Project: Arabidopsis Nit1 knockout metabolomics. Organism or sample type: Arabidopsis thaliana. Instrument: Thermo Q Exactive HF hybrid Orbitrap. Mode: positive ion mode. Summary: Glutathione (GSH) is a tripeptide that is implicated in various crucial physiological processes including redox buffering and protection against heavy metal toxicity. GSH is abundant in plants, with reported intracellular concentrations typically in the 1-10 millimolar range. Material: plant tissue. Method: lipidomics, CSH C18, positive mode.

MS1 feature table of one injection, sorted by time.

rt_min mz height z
3.03 815.4925 2.6e6 1
3.03 829.5079 2.1e6 1
3.03 801.4776 2.1e6 1
3.03 778.5104 1.6e6 1
3.03 550.3593 1.6e6 1
3.03 810.5306 1.3e6 1
3.03 975.5650 1.3e6 -
3.03 973.5504 1.3e6 1
3.03 845.5028 1.2e6 1
3.03 799.4634 1.0e6 1
3.03 840.5478 5.9e5 -
3.03 196.6194 5.8e5 -
3.03 581.4209 4.6e5 -
3.03 599.4323 4.3e5 -
3.03 771.4657 4.2e5 1
3.03 544.3638 4.2e5 -
3.03 824.4432 3.3e5 -
3.03 678.4713 3.2e5 1
3.03 888.4148 3.1e5 1
3.04 846.4624 1.1e6 -
3.04 968.5946 4.0e5 1
3.04 841.5061 3.7e5 1
3.04 827.4927 9.8e5 1
3.04 584.4406 3.5e5 -
3.05 748.4761 3.2e5 -
3.05 745.4893 3.1e5 1
3.07 918.6614 7.9e5 2
3.07 150.3535 6.8e5 -
3.07 491.3522 5.6e5 1
3.07 150.3574 4.5e5 -
3.07 1059.5916 4.4e5 -
3.07 228.1051 4.2e5 -
3.07 645.4661 3.9e5 -
3.07 796.5510 3.6e5 1
3.07 150.6044 3.0e5 -
3.07 181.1224 9.6e5 -
3.07 567.4203 9.3e5 1
3.07 1082.5751 5.6e5 1
3.07 467.2796 3.8e5 -
3.07 623.4530 3.1e5 2
3.07 466.4109 2.9e5 -
3.07 768.5181 2.8e5 -
3.08 1076.9008 2.4e6 3
3.08 1082.9095 5.4e5 3
3.08 395.2770 3.6e5 1
3.09 1091.8887 4.0e5 -
3.09 1084.2307 3.9e5 3
3.09 1092.2223 3.1e5 -
3.10 599.4103 2.3e6 -
3.10 780.5269 1.9e6 1
3.10 450.3795 1.4e6 1
3.10 607.2924 1.2e6 1
3.10 583.4371 7.2e5 -
3.10 1060.5980 6.0e5 -
3.10 854.5555 5.2e5 1
3.10 422.3846 3.2e5 -
3.11 379.2637 2.0e6 1
3.11 363.2686 7.5e5 1
3.11 415.3423 4.9e5 -
3.11 579.4273 3.7e5 -
3.11 433.3530 3.2e5 -
3.11 581.3998 2.9e5 -
3.11 221.1537 2.8e5 -
3.11 478.4109 2.7e5 -
3.11 557.4141 4.4e5 2
3.11 226.9515 3.5e5 -
3.11 790.5594 3.0e5 1
3.11 378.3583 2.7e5 -
3.12 815.4937 4.3e5 -
3.12 535.4008 3.8e5 -
3.12 456.4206 3.3e5 -
3.12 216.9230 2.7e5 -
3.13 757.4659 4.3e5 1
3.13 146.0636 3.7e5 -
3.13 810.5321 3.6e5 1
3.13 822.5355 3.5e5 -
3.13 341.2691 5.2e5 -
3.13 513.3876 3.8e5 -
3.13 337.2530 3.7e5 -
3.13 846.4629 3.6e5 -
3.13 363.2525 3.2e5 -
3.14 489.2807 1.7e6 1
3.14 1060.0964 9.0e5 1
3.14 1059.8454 7.4e5 2
3.14 788.5432 4.3e5 1
3.15 811.4979 2.0e6 1
3.15 479.2516 1.8e6 1
3.15 1071.5687 9.2e5 3
3.15 1077.9101 3.8e5 -
3.15 754.4673 3.8e5 -
3.15 506.2709 2.8e5 -
3.16 770.5338 5.1e5 1
3.16 405.3192 3.2e5 -
3.16 214.0708 3.0e5 -
3.16 445.3694 3.1e6 1
3.16 463.3787 2.5e6 1
3.16 778.5092 9.2e5 1
3.16 480.4052 6.8e5 -
3.16 265.2528 5.5e5 -
3.16 140.0683 5.5e5 -
3.16 786.5286 4.9e5 1
3.16 483.2636 4.5e5 -
3.16 883.6628 3.1e5 -
3.17 600.4177 3.3e6 -
3.17 783.4667 2.7e6 1
3.17 826.5604 2.2e6 1
3.17 131.1626 1.1e6 -
3.17 127.7018 6.1e5 -
3.17 481.2481 6.1e5 -
3.17 127.6647 5.5e5 -
3.17 1156.0001 5.0e5 3
3.17 127.7390 4.5e5 -
3.17 427.3575 3.2e5 -
3.19 826.5210 1.6e6 1
3.19 650.4638 1.2e6 1
3.19 655.4190 5.3e5 -
3.19 844.4964 4.7e5 -
3.19 519.4064 3.4e5 -
3.19 852.5767 8.6e5 1
3.19 788.4989 6.0e5 -
3.19 822.5659 4.8e5 1
3.19 838.5630 3.8e5 -
3.20 359.3160 1.1e6 -
3.20 341.3058 5.7e5 -
3.20 214.0736 3.7e5 -
3.20 443.2689 3.2e5 -
3.21 828.4940 1.9e6 1
3.21 918.6615 1.5e6 2
3.21 150.3535 6.7e5 -
3.21 833.4491 6.6e5 1
3.21 843.5241 4.5e5 -
3.21 150.3574 4.4e5 -
3.21 855.4316 3.9e5 -
3.21 803.4927 3.6e5 -
3.21 150.6044 2.8e5 -
3.22 310.3108 2.2e6 1
3.22 818.5302 5.9e5 1
3.22 951.5660 5.8e5 -
3.22 816.5178 3.8e5 -
3.22 491.3523 3.7e5 -
3.22 681.3670 2.7e5 -
3.22 301.1412 2.6e6 1
3.22 413.2667 1.6e6 1
3.22 666.4715 1.6e6 1
3.22 436.3425 1.1e6 1
3.22 722.4768 9.7e5 1
3.22 688.4533 5.4e5 -
3.23 410.7784 5.5e5 2
3.24 975.5662 8.4e5 1
3.24 565.4045 4.3e5 1
3.24 806.4563 2.0e6 1
3.24 181.1224 1.7e6 1
3.24 830.5550 1.6e6 1
3.24 366.2643 8.6e5 -
3.25 812.5441 3.1e6 1
3.25 829.5087 2.5e6 1
3.25 567.4207 1.9e6 -
3.25 820.5494 1.4e6 1
3.25 190.6196 1.2e6 -
3.25 1077.2441 1.1e6 3
3.25 786.5284 1.1e6 -
3.25 827.4924 8.3e5 -
3.25 190.6251 7.9e5 -
3.25 810.5281 7.8e5 -
3.25 1078.9010 7.4e5 3
3.25 527.3376 7.3e5 -
3.25 848.5800 6.5e5 1
3.25 798.5578 6.4e5 -
3.25 1060.5966 6.2e5 -
3.25 783.4656 5.7e5 -
3.25 190.8704 5.0e5 -
3.25 770.5353 4.8e5 -
3.25 209.0809 4.7e5 -
3.25 129.1024 3.8e5 -
3.26 140.0683 1.2e6 -
3.26 298.3109 5.3e5 -
3.26 579.8772 3.9e5 -
3.26 822.5311 3.1e5 -
3.27 489.3131 1.6e6 1
3.27 506.3390 6.1e5 -
3.27 557.4434 2.9e6 2
3.27 773.5201 2.1e6 1
3.27 365.3239 1.9e6 -
3.27 736.5985 1.5e6 2
3.27 285.2791 1.2e6 -
3.27 431.3886 1.1e6 -
3.27 791.5504 9.9e5 -
3.27 511.2945 7.4e5 -
3.27 770.4973 6.3e5 1
3.27 785.5997 6.2e5 -
3.27 471.3812 5.4e5 -
3.27 755.5069 4.9e5 -
3.27 249.2579 4.6e5 -
3.27 754.5013 4.4e5 -
3.27 752.4871 4.3e5 -
3.27 150.3536 4.3e5 -
3.27 318.3007 3.7e5 -
3.27 771.5393 3.5e5 -
3.27 747.5938 3.4e5 -
3.27 184.8985 3.2e5 -
3.28 599.4105 1.2e6 -
3.28 660.4612 8.8e5 1
3.28 624.4117 7.2e5 -
3.28 723.6330 7.0e5 -
3.28 970.6119 6.1e5 -
3.28 549.4554 2.8e5 -
3.29 776.5086 1.8e6 1
3.29 1055.3361 6.4e5 -
3.29 802.5803 3.5e5 -
3.29 310.3107 2.9e5 -
3.29 758.4738 1.5e6 1
3.29 335.2585 8.8e5 -
3.29 790.5586 8.2e5 -
3.29 420.2904 6.1e5 -
3.29 744.5183 4.7e5 -
3.29 410.7786 3.3e5 -
3.30 567.4204 2.5e6 1
3.30 806.5395 2.1e6 1
3.30 856.5710 1.0e6 1
3.30 798.5656 9.9e5 1
3.30 1066.2373 7.9e5 3
3.30 449.2860 7.1e5 -
3.30 810.4904 6.9e5 -
3.30 627.4628 5.8e5 -
3.30 336.3263 4.6e5 -
3.30 609.4527 4.4e5 -
3.30 804.5417 4.2e5 -
3.31 262.2532 7.4e5 -
3.31 568.3803 3.1e5 -
3.31 427.7813 3.1e5 -
3.32 756.4818 2.8e5 1
3.32 146.0636 3.1e5 -
3.33 441.7968 4.2e5 2
3.33 353.2478 3.9e5 -
3.34 628.1958 1.0e6 1
3.34 214.0994 9.3e5 -
3.34 874.4934 2.9e5 1
3.35 788.5441 9.0e5 1
3.35 882.5868 5.3e5 1
3.35 730.4671 4.7e5 -
3.35 843.5238 4.5e5 1
3.35 577.4485 3.1e5 2
3.35 214.1478 3.0e5 -
3.35 783.4654 2.7e5 -
3.35 192.1387 2.7e5 -
3.35 826.5242 6.3e5 1
3.35 214.1091 2.7e5 -
3.36 214.0328 3.4e5 -
3.37 1007.5564 8.7e5 1
3.37 814.5208 8.6e5 -
3.37 1002.6011 6.1e5 1
3.38 302.1448 9.5e5 -
3.38 401.3419 6.2e5 1
3.38 226.9515 3.6e5 -
3.38 216.9230 3.1e5 -
3.38 163.1330 1.6e6 1
3.39 854.5927 5.4e5 1
3.40 652.4795 8.5e5 1
3.40 657.4347 7.0e5 -
3.40 703.5089 4.0e5 2
3.40 686.4767 3.4e5 -
3.40 770.5329 2.8e5 -
3.41 324.2173 2.5e6 1
3.41 765.4558 1.8e6 1
3.41 681.4947 9.5e5 2
3.41 814.5603 9.2e5 1
3.41 584.4217 7.8e5 -
3.41 840.5402 7.3e5 1
3.41 583.4157 7.0e5 -
3.41 760.5007 6.9e5 1
3.41 826.5240 6.3e5 1
3.41 820.5483 5.6e5 1
3.41 565.4048 4.8e5 1
3.41 746.4983 4.4e5 -
3.41 1060.3466 2.7e5 -
3.42 659.4824 6.9e5 2
3.42 776.5090 4.0e5 -
3.42 606.4687 4.0e5 2
3.42 851.4704 3.9e5 -
3.42 846.5132 3.8e5 -
3.42 411.7864 5.9e5 2
3.42 830.5096 5.8e5 1
3.43 772.5499 2.8e6 1
3.43 678.4949 8.2e5 -
3.43 462.3436 7.5e5 -
3.43 637.4682 7.2e5 2
3.43 214.0323 3.2e5 -
3.43 795.5362 2.8e5 -
3.44 605.4786 1.2e6 -
3.44 730.4677 9.8e5 -
3.44 258.0979 5.7e5 -
3.44 335.2586 3.4e5 -
3.44 142.0778 2.7e5 -
3.45 459.3623 3.5e6 1
3.45 345.2580 3.3e6 1
3.45 796.5499 3.2e6 1
3.45 137.8570 2.8e6 -
3.45 492.4049 2.8e6 1
3.45 307.2422 2.7e6 1
3.45 549.4108 2.7e6 1
3.45 429.3158 1.7e6 1
3.45 587.4672 1.7e6 1
3.45 138.1043 1.6e6 -
3.45 788.5449 1.5e6 1
3.45 209.0810 1.3e6 -
3.45 175.1483 1.3e6 -
3.45 261.1487 1.2e6 -
3.45 138.1078 1.2e6 -
3.45 121.0285 1.1e6 -
3.45 1120.8577 1.0e6 -
3.45 471.3626 9.4e5 -
3.45 191.0705 7.7e5 -
3.45 321.2577 7.0e5 -
3.45 267.2109 6.7e5 -
3.45 333.2578 6.6e5 -
3.45 193.1588 6.1e5 -
3.45 615.4574 6.1e5 -
3.45 135.1169 5.9e5 -
3.45 133.1013 5.7e5 -
3.45 411.3049 5.6e5 -
3.45 219.1746 5.3e5 -
3.45 145.1013 5.2e5 -
3.45 850.5949 5.0e5 1
3.45 285.2214 5.0e5 -
3.45 595.4156 5.0e5 -
3.45 128.0621 4.9e5 -
3.45 201.1638 4.8e5 -
3.45 349.2526 4.8e5 -
3.45 157.1013 4.7e5 -
3.45 138.3553 4.4e5 -
3.45 487.3582 4.0e5 -
3.45 495.3615 3.9e5 -
3.45 1159.8464 3.8e5 1
3.45 551.1870 3.7e5 -
3.45 209.1324 3.6e5 -
3.45 167.0340 2.0e6 -
3.45 627.4771 1.6e6 1
3.45 875.6315 1.3e6 2
3.45 435.3219 9.4e5 -
3.45 464.3739 6.3e5 -
3.45 459.3219 5.6e5 -
3.45 146.0636 4.7e5 -
3.45 966.6278 2.7e5 -
3.46 593.4433 8.9e5 2
3.46 803.5446 6.5e5 -
3.46 218.1208 5.7e5 -
3.46 812.5474 4.1e5 -
3.46 141.0699 3.8e5 -
3.46 785.4817 3.8e5 -
3.46 953.5810 3.7e5 -
3.47 424.7943 6.3e5 2
3.47 214.1056 4.5e5 -
3.47 571.4298 7.1e5 2
3.48 770.5339 2.0e6 1
3.48 416.3740 9.2e5 -
3.48 458.4210 6.3e5 -
3.48 259.1910 3.0e5 -
3.49 798.5643 2.3e6 1
3.49 822.5658 1.2e6 1
3.49 762.5174 1.1e6 -
3.49 884.5558 5.3e5 -
3.49 614.4925 4.9e5 1
3.49 635.4902 3.8e5 2
3.49 836.5888 3.5e5 1
3.50 855.5032 2.7e6 -
3.50 782.5416 2.1e6 -
3.50 712.4927 2.1e6 1
3.50 754.5026 1.1e6 1
3.50 214.1273 7.9e5 -
3.50 613.4829 6.7e5 -
3.50 730.5028 5.2e5 1
3.50 214.1338 5.1e5 -
3.50 780.5202 4.7e5 1
3.50 214.3783 4.0e5 -
3.50 826.5667 3.4e5 -
3.50 383.3312 7.8e5 -
3.50 527.4036 7.5e5 2
3.50 746.4979 6.0e5 1
3.50 461.3996 5.3e5 -
3.50 181.1224 4.2e5 -
3.50 746.5346 3.7e5 -
3.50 230.1405 3.1e5 -
3.50 419.3530 2.9e5 -
3.50 441.7964 2.7e5 2
3.51 335.2585 2.6e6 1
3.51 774.5654 2.6e6 1
3.51 236.1679 2.2e6 -
3.51 306.2794 2.0e6 1
3.51 765.4718 1.9e6 1
3.51 783.5669 1.7e6 1
3.51 848.5816 1.6e6 1
3.51 584.4215 1.2e6 -
3.51 131.1625 1.2e6 -
3.51 816.5384 1.1e6 1
3.51 298.3108 1.1e6 -
3.51 468.4418 1.1e6 -
3.51 883.4627 8.9e5 -
3.51 441.3343 8.5e5 1
3.51 200.0739 7.8e5 -
3.51 447.3265 7.0e5 -
